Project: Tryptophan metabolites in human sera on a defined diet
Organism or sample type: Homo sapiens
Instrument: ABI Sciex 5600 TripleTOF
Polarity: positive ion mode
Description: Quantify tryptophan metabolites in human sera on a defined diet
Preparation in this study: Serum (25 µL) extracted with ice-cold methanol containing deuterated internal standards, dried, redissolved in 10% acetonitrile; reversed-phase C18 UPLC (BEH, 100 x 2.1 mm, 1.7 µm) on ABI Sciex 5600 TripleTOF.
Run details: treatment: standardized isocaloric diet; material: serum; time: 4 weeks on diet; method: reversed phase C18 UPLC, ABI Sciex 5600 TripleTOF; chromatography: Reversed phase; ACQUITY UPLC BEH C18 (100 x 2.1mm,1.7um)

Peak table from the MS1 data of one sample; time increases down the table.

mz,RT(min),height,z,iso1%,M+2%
205.108,0.23,1.8e2,-,-,-
151.937,0.23,1.1e2,-,-,-
218.953,0.23,1.0e2,-,-,-
169.114,0.23,9.7e1,-,-,-
128.077,0.23,7.9e1,-,-,-
196.934,0.27,7.6e1,-,-,-
160.977,0.27,7.3e1,-,-,-
217.028,0.31,5.6e1,-,-,-
132.980,0.35,7.3e1,-,-,-
135.093,0.35,6.9e1,-,-,-
161.112,0.39,7.7e1,-,-,-
197.981,0.39,7.5e1,-,-,-
211.166,0.39,6.7e1,-,-,-
245.921,0.42,1.3e2,-,-,-
151.939,0.42,9.3e1,-,-,-
212.904,0.42,7.4e1,-,-,-
211.130,0.42,6.8e1,-,-,-
219.920,0.42,5.7e1,-,-,-
218.893,0.46,1.2e2,-,-,-
146.948,0.46,7.1e1,-,-,-
255.263,0.46,6.8e1,-,-,-
182.082,0.54,6.6e1,-,-,-
179.006,0.54,6.4e1,-,-,-
313.183,0.58,1.6e2,-,-,-
177.004,0.58,7.5e1,-,-,-
153.142,0.58,7.3e1,-,-,-
215.225,0.58,6.0e1,-,-,-
225.283,0.62,4.8e2,-,-,-
220.138,0.62,1.4e2,-,-,-
223.092,0.62,9.6e1,-,-,-
167.098,0.62,9.3e1,-,-,-
381.328,0.62,9.0e1,-,-,-
155.989,0.62,8.5e1,-,-,-
197.114,0.62,8.0e1,-,-,-
82.020,0.65,1.4e3,-,-,-
53.021,0.65,1.1e3,-,-,-
111.020,0.65,8.8e2,-,-,-
84.966,0.65,8.4e2,-,-,-
112.016,0.65,8.2e2,-,-,-
67.026,0.65,5.5e2,-,-,-
68.986,0.65,5.0e2,-,-,-
56.968,0.65,4.0e2,-,-,-
66.023,0.65,3.7e2,-,-,-
182.982,0.65,3.2e2,-,-,-
465.504,0.65,2.7e2,-,-,-
188.196,0.65,2.1e2,-,-,-
114.998,0.65,2.0e2,-,-,-
61.011,0.65,1.8e2,-,-,-
125.998,0.65,1.5e2,-,-,-
209.141,0.65,5.8e1,-,-,-
275.923,0.69,6.5e2,-,-,-
291.190,0.69,3.1e2,-,-,-
225.939,0.69,2.7e2,-,-,-
173.096,0.69,2.2e2,-,-,-
140.082,0.69,2.0e2,-,-,-
279.190,0.69,1.7e2,-,-,-
133.110,0.69,1.7e2,-,-,-
115.096,0.69,1.5e2,-,-,-
210.097,0.69,1.3e2,-,-,-
372.148,0.69,1.2e2,-,-,-
273.200,0.69,1.1e2,-,-,-
215.148,0.69,9.6e1,-,-,-
208.122,0.69,6.5e1,-,-,-
200.062,0.73,1.2e3,-,-,-
147.127,0.73,1.1e3,-,-,-
424.949,0.73,6.5e2,-,-,-
161.145,0.73,5.1e2,-,-,-
169.112,0.73,4.4e2,-,-,-
84.087,0.73,4.3e2,-,-,-
393.346,0.73,2.2e2,-,-,-
185.061,0.73,1.7e2,-,-,-
351.142,0.73,1.6e2,-,-,-
391.340,0.73,1.4e2,-,-,-
146.180,0.73,1.2e2,-,-,-
129.065,0.73,9.6e1,-,-,-
239.190,0.73,8.4e1,-,-,-
335.166,0.77,8.1e2,-,-,-
313.073,0.77,5.0e2,-,-,-
114.076,0.77,3.4e2,-,-,-
287.105,0.77,3.3e2,-,-,-
301.178,0.77,1.0e2,-,-,-
381.070,0.77,9.5e1,-,-,-
352.034,0.77,8.6e1,-,-,-
336.056,0.81,8.4e2,-,-,-
413.318,0.81,8.0e2,-,-,-
379.951,0.81,2.8e2,-,-,-
393.131,0.81,2.1e2,-,-,-
214.079,0.81,1.9e2,-,-,-
341.109,0.81,1.4e2,-,-,-
92.988,0.81,9.1e1,-,-,-
172.076,0.81,9.0e1,-,-,-
332.185,0.81,8.5e1,-,-,-
244.953,0.85,8.6e2,-,-,-
258.929,0.85,6.6e2,-,-,-
395.089,0.85,5.2e2,-,-,-
160.984,0.85,3.3e2,-,-,-
122.936,0.85,2.2e2,-,-,-
290.044,0.85,1.9e2,-,-,-
201.065,0.85,1.5e2,-,-,-
90.703,0.85,1.3e2,-,-,-
